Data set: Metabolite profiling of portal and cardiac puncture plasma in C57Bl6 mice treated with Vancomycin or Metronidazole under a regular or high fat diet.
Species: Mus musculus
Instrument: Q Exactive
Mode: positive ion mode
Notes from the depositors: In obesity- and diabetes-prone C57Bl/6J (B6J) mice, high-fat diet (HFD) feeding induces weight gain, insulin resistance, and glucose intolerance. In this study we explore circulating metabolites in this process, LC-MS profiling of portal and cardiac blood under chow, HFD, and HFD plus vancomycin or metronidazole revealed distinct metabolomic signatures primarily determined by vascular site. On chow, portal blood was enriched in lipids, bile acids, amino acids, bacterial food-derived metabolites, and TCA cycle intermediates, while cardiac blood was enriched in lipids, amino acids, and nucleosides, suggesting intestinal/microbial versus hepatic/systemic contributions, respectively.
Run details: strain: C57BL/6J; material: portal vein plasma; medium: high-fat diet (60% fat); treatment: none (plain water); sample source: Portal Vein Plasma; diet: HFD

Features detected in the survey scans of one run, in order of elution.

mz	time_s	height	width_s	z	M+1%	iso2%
263.924	465	1.9e5	3	-	-	-
74.060	465	1.4e6	3	-	-	-
650.278	465	5.0e5	4	1	38	-
84.044	465	2.9e5	2	-	-	-
245.952	466	5.9e5	3	-	-	-
331.949	466	2.7e5	3	-	-	-
548.356	466	2.5e5	2	-	-	-
352.989	466	2.0e5	2	-	-	-
102.054	466	2.6e6	3	1	5	-
566.317	466	2.3e6	3	1	31	-
130.049	466	2.3e6	3	1	6	-
207.997	466	9.9e5	3	-	-	-
717.318	466	2.0e5	2	-	-	-
628.294	466	6.3e5	3	1	30	-
580.275	466	2.0e5	2	-	-	-
548.308	467	1.1e6	3	1	33	7
164.028	467	5.5e5	3	-	-	-
532.335	467	3.0e5	3	-	-	-
532.277	467	2.5e5	3	-	-	-
242.924	467	2.1e5	4	-	-	-
80.024	467	2.2e5	28	-	-	-
192.023	467	2.1e5	3	-	-	-
376.205	467	4.6e5	3	2	37	-
158.921	467	3.0e5	5	-	-	-
391.281	467	2.2e5	28	-	-	-
100.111	467	2.1e5	4	-	-	-
202.118	467	2.0e5	3	-	-	-
130.086	467	2.1e5	5	-	-	-
626.278	468	7.3e5	3	1	36	-
150.112	468	6.3e5	3	-	-	-
520.305	468	4.9e5	1	-	-	-
130.082	468	3.1e5	4	-	-	-
610.304	468	4.1e5	3	1	36	-
246.168	469	1.3e6	5	-	-	-
181.960	469	3.0e5	5	-	-	-
560.289	469	1.2e6	3	-	-	-
521.299	469	2.7e5	3	-	-	-
478.326	469	3.4e5	3	1	50	-
118.064	469	2.5e5	5	-	-	-
270.579	469	2.1e5	2	-	-	-
508.337	470	6.3e5	4	-	-	-
165.987	470	5.6e5	5	-	-	-
423.272	470	2.9e5	3	-	-	-
561.292	470	2.9e5	4	-	-	-
502.326	470	3.4e5	3	1	16	-
88.039	470	4.0e5	4	-	-	-
777.980	470	2.9e5	3	2	60	-
500.348	470	2.3e5	3	-	-	-
509.340	470	2.1e5	5	-	-	-
523.344	471	6.9e5	3	1	13	-
150.013	471	5.7e5	4	-	-	-
510.389	471	4.4e5	3	1	40	-
124.082	471	6.2e5	4	-	-	-
465.283	471	4.2e5	5	2	62	-
602.279	471	5.4e5	6	-	-	-
556.276	471	2.2e5	6	-	-	-
586.305	472	6.6e5	7	-	-	-
540.362	472	5.5e5	4	1	30	-
509.376	472	2.1e5	4	-	-	-
116.106	472	4.2e5	3	-	-	-
120.101	473	1.8e6	2	1	8	-
508.373	473	6.1e5	4	-	-	-
90.054	473	6.2e5	1	-	-	-
242.924	473	2.0e5	3	-	-	-
81.017	474	4.4e5	60	-	-	-
482.321	474	1.2e6	4	1	29	-
90.976	474	5.3e5	6	-	-	-
167.153	474	3.0e5	23	-	-	-
532.277	475	1.5e6	3	1	27	-
516.303	475	1.4e6	4	1	26	-
520.277	475	4.6e5	3	1	23	-
629.346	476	6.6e5	4	1	30	-
627.330	476	2.7e5	3	1	29	-
492.213	476	1.1e6	4	1	31	5
329.007	476	4.3e5	3	1	9	5
504.303	476	4.3e5	3	1	26	-
522.353	476	4.1e5	6	-	-	-
562.323	476	2.5e5	5	-	-	-
646.119	476	2.0e5	2	1	21	-
313.033	476	7.4e5	3	-	-	-
578.133	476	2.1e5	3	1	17	-
202.117	477	1.1e6	7	-	-	-
165.966	477	8.3e5	3	-	-	-
372.049	477	5.2e5	2	1	12	9
520.314	477	5.1e5	3	1	31	-
492.306	477	2.3e5	5	1	28	-
149.992	477	2.0e6	4	1	3	8
356.075	477	1.8e6	3	1	11	-
348.068	477	1.4e6	5	1	10	3
245.047	477	1.1e6	3	1	10	-
261.020	477	4.5e5	3	1	10	13
615.367	477	3.0e5	3	1	36	-
786.593	477	2.8e5	9	-	-	-
467.104	477	2.7e5	3	1	16	-
131.081	477	2.3e5	3	-	-	-
653.346	477	2.3e5	4	1	42	-
514.195	477	1.9e5	3	1	30	-
504.339	477	1.4e6	3	1	25	-
546.350	477	4.0e5	5	1	28	-
566.317	478	2.0e5	5	1	29	-
370.049	478	2.1e5	6	1	20	-
490.287	478	1.6e6	3	1	24	4
102.127	478	8.3e5	7	-	-	-
601.316	478	2.8e5	3	1	26	-
506.261	478	6.7e5	4	1	28	-
534.313	478	3.5e5	3	1	37	-
512.332	479	5.8e5	4	1	26	7
156.016	479	3.7e5	3	-	-	-
104.106	479	3.7e5	3	-	-	-
358.206	479	3.0e5	5	-	-	-
118.060	479	5.5e5	3	-	-	-
140.042	479	2.2e5	2	-	-	-
131.117	480	3.2e5	3	-	-	-
355.279	480	2.3e6	4	1	16	-
178.143	480	2.6e5	3	-	-	-
474.288	480	2.1e5	6	2	52	-
171.185	480	6.0e5	185	-	-	-
143.153	480	4.0e5	18	-	-	-
487.296	480	3.8e5	5	2	48	-
173.200	480	3.3e5	21	-	-	-
106.086	480	2.7e5	4	-	-	-
114.091	481	6.9e5	2	-	-	-
217.103	481	2.0e5	6	-	-	-
126.091	481	3.5e5	2	-	-	-
147.112	481	3.3e5	4	-	-	-
173.077	481	3.3e5	5	-	-	-
254.134	482	3.4e5	2	1	9	-
145.169	482	2.3e5	22	-	-	-
76.039	482	4.4e5	1	-	-	-
334.257	483	9.0e5	3	1	21	-
102.127	483	7.1e5	25	1	8	-
429.243	483	4.5e5	4	-	-	-
304.173	483	8.4e5	5	1	14	-
126.091	483	5.3e5	2	1	8	-
427.300	483	3.0e5	10	1	18	-
204.675	483	8.0e5	2	2	26	-
167.633	483	8.0e5	1	2	18	-
143.117	483	7.8e5	4	1	7	-
233.677	483	6.5e5	2	2	21	-
244.211	483	2.0e5	3	-	-	-
155.042	483	2.8e6	2	1	4	-
171.016	483	1.3e6	2	1	5	7
259.091	484	1.5e6	2	1	11	-
171.148	484	1.2e6	29	-	-	-
271.031	484	4.3e5	1	1	8	-
255.057	484	2.8e5	2	-	-	-
418.294	484	2.7e5	4	2	59	-
354.137	484	3.4e5	4	1	20	-
120.002	484	3.1e5	3	-	-	-
758.562	484	2.6e5	4	-	-	-
309.178	484	2.5e5	5	1	17	-
86.059	484	2.1e5	3	-	-	-
134.044	484	9.0e5	7	-	-	-
171.075	484	6.9e5	2	1	11	-
322.104	484	2.4e5	2	-	-	-
175.070	484	2.8e5	5	-	-	-
84.080	484	2.7e5	1	-	-	-
331.051	484	2.0e5	2	-	-	-
315.077	485	2.1e6	3	1	9	1
87.055	485	1.1e6	3	-	-	-
120.065	485	2.6e5	11	-	-	-
116.033	485	6.4e5	3	-	-	-
235.091	485	6.2e5	5	1	9	-
175.082	485	1.8e6	3	1	5	6
478.060	485	1.3e6	3	1	20	-
405.944	485	2.3e5	8	-	-	-
220.018	485	2.1e5	6	-	-	-
500.041	485	2.0e5	3	-	-	-
421.038	485	2.3e6	3	1	17	4
389.970	485	5.7e5	9	-	-	-
84.080	485	4.0e5	2	-	-	-
88.039	485	2.8e5	4	-	-	-
231.096	485	2.7e5	4	-	-	-
215.065	485	2.4e5	5	-	-	-
302.158	485	2.3e5	4	-	-	-
435.054	485	2.3e5	5	-	-	-
766.036	486	6.2e5	3	1	32	11
90.054	487	1.6e6	3	-	-	-
189.086	487	2.4e5	7	-	-	-
176.054	487	3.0e5	5	-	-	-
130.049	487	2.3e6	1	-	-	-
323.999	487	7.2e5	9	1	12	-
443.983	487	2.6e5	5	-	-	-
383.962	487	1.4e6	9	-	-	-
712.987	487	1.1e6	7	1	36	-
160.059	487	7.4e5	4	1	11	-
365.993	488	5.9e5	8	1	12	-
247.091	488	5.2e5	4	-	-	-
300.022	488	4.0e5	7	1	7	-
235.693	488	2.5e5	2	-	-	-
709.034	488	9.2e5	6	-	-	-
387.033	488	4.1e5	5	-	-	-
345.136	488	2.9e5	4	-	-	-
692.009	488	2.3e6	6	1	25	-
391.064	488	9.1e5	8	1	14	-
84.044	488	5.6e5	1	-	-	-
690.011	488	3.6e5	5	-	-	-
424.020	488	3.5e5	8	1	19	-
86.500	488	3.4e5	8	-	-	-
362.001	488	2.9e5	7	-	-	-
343.044	488	2.3e5	6	-	-	-
76.075	489	1.4e6	2	-	-	-
496.301	489	3.3e5	11	-	-	-
701.995	489	2.2e5	4	-	-	-
689.010	489	7.7e5	6	-	-	-
258.028	489	2.2e5	7	-	-	-
76.777	489	1.9e5	5	-	-	-
363.033	489	1.0e6	8	1	11	-
706.036	489	6.1e5	5	-	-	-
455.026	489	2.1e5	2	-	-	-
84.044	489	2.0e6	1	-	-	-
110.026	489	7.2e5	3	-	-	-
691.507	489	5.0e5	5	-	-	-
245.111	489	3.7e5	3	-	-	-
349.014	489	3.1e5	6	-	-	-
76.075	490	1.4e6	2	1	3	-
147.081	490	3.6e5	2	-	-	-
102.054	490	3.5e5	5	-	-	-
710.036	490	2.9e5	5	-	-	-
486.958	490	2.2e5	6	-	-	-
116.063	491	3.6e5	5	-	-	-
127.049	491	3.5e5	4	-	-	-
302.157	491	2.7e5	3	-	-	-
84.044	491	2.6e6	2	1	6	-
171.075	491	8.0e5	5	-	-	-
101.070	491	1.8e6	4	1	3	-
148.073	491	1.4e6	4	-	-	-
345.989	491	8.5e5	7	-	-	-
514.057	492	1.1e6	4	1	29	-
219.096	492	9.6e5	4	1	8	-
638.142	492	7.2e5	2	-	-	-
490.080	492	5.3e5	3	1	13	-
530.032	492	2.3e5	3	-	-	-
244.585	492	1.9e6	3	2	28	-
151.047	492	3.3e5	3	-	-	-
152.031	492	2.8e5	3	-	-	-
161.091	492	3.6e5	4	-	-	-
242.020	492	3.4e5	4	-	-	-
245.583	492	2.2e5	1	-	-	-
169.057	492	2.7e6	4	-	-	-
185.031	492	2.3e5	3	-	-	-
290.157	493	2.4e6	3	1	16	-
488.164	493	6.2e5	4	-	-	-
132.101	493	4.8e5	21	-	-	-
265.098	493	3.1e5	4	-	-	-
191.039	493	3.0e5	5	-	-	-
100.075	493	2.2e5	23	-	-	-
607.138	493	5.8e5	3	1	27	-
231.132	493	6.2e5	4	-	-	-
518.816	494	3.5e5	2	-	-	-
203.138	494	3.3e5	4	-	-	-
459.074	494	3.1e5	3	-	-	-
483.051	494	5.6e5	3	1	30	-
157.096	494	2.5e5	4	-	-	-
131.081	494	5.8e5	5	-	-	-
576.131	494	3.4e5	3	-	-	-
160.033	495	2.5e5	3	-	-	-
240.100	495	4.1e5	4	-	-	-
220.018	496	1.3e6	6	-	-	-
182.984	496	2.3e6	20	1	7	-
172.058	496	1.9e6	2	2	22	-
159.075	496	1.3e6	6	1	12	-
247.165	496	1.2e6	10	-	-	-
180.571	496	4.2e5	3	2	25	-
301.119	496	6.7e5	3	1	17	-
210.057	496	5.0e5	3	1	7	-
207.164	496	4.3e5	3	2	26	-
512.331	496	2.1e5	3	1	19	-
139.020	496	1.8e6	3	1	7	6
360.135	496	1.5e6	4	1	19	-
217.128	496	1.0e6	3	1	10	-
531.057	496	6.1e5	3	1	32	-
518.314	496	6.0e5	5	1	19	-
121.064	496	3.2e5	3	-	-	-
169.031	497	1.6e6	3	1	10	-
227.083	497	6.1e5	3	1	6	-
413.320	497	2.3e5	3	-	-	-
173.091	497	1.1e6	5	-	-	-
222.015	497	4.8e5	6	-	-	-
187.107	498	4.9e5	3	1	7	-
159.968	498	3.8e5	18	-	-	-
191.101	498	3.5e5	3	-	-	-
249.106	498	3.0e5	3	-	-	-
141.958	498	1.1e6	18	-	-	-
117.101	498	7.9e5	4	-	-	-
148.113	499	2.5e5	5	-	-	-
105.103	500	1.4e6	4	1	7	-
80.024	500	2.2e5	38	-	-	-
207.205	500	3.4e5	2	-	-	-
160.058	500	2.2e5	5	-	-	-
403.069	501	3.6e5	2	-	-	-
90.976	501	2.1e5	11	-	-	-
199.156	501	3.7e5	4	2	26	-
132.076	501	1.9e6	1	-	-	-
385.289	502	1.6e6	6	-	-	-
246.089	502	2.0e5	3	-	-	-
144.981	502	3.2e5	17	-	-	-
183.061	502	2.6e5	3	-	-	-
193.149	502	3.0e5	4	-	-	-
540.327	503	9.9e5	7	1	20	-
146.979	503	2.2e5	14	-	-	-
357.294	503	2.7e6	4	1	19	2
276.142	503	1.6e6	3	1	13	-
135.101	503	2.9e5	248	-	-	-
179.151	503	7.2e5	3	2	19	-
540.829	503	5.2e5	7	-	-	-
386.293	503	3.0e5	6	-	-	-
288.142	504	3.9e5	3	1	19	-
123.080	504	2.4e5	25	-	-	-
105.110	505	8.0e5	2	-	-	-
136.047	505	2.5e6	2	-	-	-
111.020	505	3.0e5	9	-	-	-
133.073	506	2.3e6	2	-	-	-
163.122	506	3.1e5	5	-	-	-
170.032	506	2.4e6	5	1	5	8
139.122	506	2.9e5	40	-	-	-
142.990	506	2.4e5	10	-	-	-
547.264	506	4.6e5	3	1	25	-
264.141	506	3.6e5	4	-	-	-
176.040	506	3.4e5	4	-	-	-
141.982	506	3.0e5	10	-	-	-
185.988	506	2.3e5	9	-	-	-
416.194	507	2.0e6	3	1	12	-
90.054	507	1.9e6	5	1	2	-
477.076	507	3.6e5	3	-	-	-
131.117	507	3.2e5	5	-	-	-
678.330	507	2.2e5	2	-	-	-
114.066	507	5.0e5	5	-	-	-
205.081	507	3.2e5	4	-	-	-
234.000	507	2.7e5	4	-	-	-
161.969	507	2.8e5	8	-	-	-
231.096	507	4.6e5	4	1	9	-
145.954	507	3.7e5	8	-	-	-
143.958	508	5.7e5	9	-	-	-
349.015	508	3.8e5	9	-	-	-
228.006	508	2.9e5	11	-	-	-
139.987	508	6.2e5	10	-	-	-
750.416	508	4.6e5	4	1	35	-
100.111	508	2.6e5	30	-	-	-
186.980	508	1.5e6	10	1	7	18
172.058	508	6.1e5	4	-	-	-
347.147	508	3.4e5	5	1	17	-
491.204	509	1.2e6	3	1	26	-
180.571	509	8.0e5	5	2	20	-
140.995	509	6.1e5	11	-	-	-
131.533	509	2.9e5	8	-	-	-
583.399	509	2.1e5	4	-	-	-
116.070	509	7.5e5	2	-	-	-
226.011	509	6.3e5	11	-	-	-
333.758	509	2.3e5	5	-	-	-
719.262	509	3.1e5	3	1	40	17
190.118	509	2.8e5	4	-	-	-
257.201	509	2.1e6	4	2	27	-
189.122	510	8.5e5	4	1	10	-
362.130	510	3.2e5	4	1	21	-
102.127	510	6.9e5	4	-	-	-
403.300	510	2.8e5	5	1	25	-
283.198	511	2.0e5	3	2	32	-
292.203	511	1.7e6	4	2	31	-
173.077	511	2.8e5	15	-	-	-
198.084	511	2.7e6	3	1	6	-
562.339	511	1.1e6	8	2	54	-
214.058	511	6.7e5	3	1	6	6
428.331	511	3.3e5	4	1	27	-
153.069	512	5.4e5	1	-	-	-
326.750	512	2.0e5	5	2	41	-
146.080	512	5.0e5	4	1	9	-
102.127	512	7.3e5	3	-	-	-
116.070	512	6.8e5	3	-	-	-
301.209	512	3.3e5	6	2	29	-
387.305	513	5.9e5	4	1	18	-
153.570	513	4.4e5	1	-	-	-
116.070	514	5.6e5	15	-	-	-
144.555	514	3.3e5	2	-	-	-
540.327	515	2.0e5	9	2	56	-
327.111	516	1.6e6	3	1	20	5
343.085	516	1.2e6	4	1	18	11
288.103	516	9.7e5	4	1	17	4
173.091	516	3.2e5	4	2	13	-
174.580	516	3.0e5	4	2	28	-
609.251	516	1.2e6	3	1	41	9
154.067	516	6.7e5	4	2	18	-
194.095	516	4.9e5	4	1	7	-
198.086	516	7.8e5	3	-	-	-
144.555	516	5.4e5	3	-	-	-
125.986	517	3.9e5	25	-	-	-
359.004	517	3.3e5	5	-	-	-
221.168	517	1.4e6	3	2	24	-
216.062	518	1.5e6	3	1	5	-
104.106	518	1.0e6	6	-	-	-
355.009	518	8.8e5	5	1	11	55
262.127	518	6.6e5	3	1	11	-
255.089	518	2.2e5	3	1	14	-
102.127	518	6.4e5	3	-	-	-
167.012	519	3.7e5	26	-	-	-
253.684	519	2.0e5	4	2	22	-
584.352	519	1.2e6	8	2	53	-
505.358	519	2.5e5	5	-	-	-
284.708	519	2.6e5	5	-	-	-
253.182	519	7.5e5	5	1	6	-
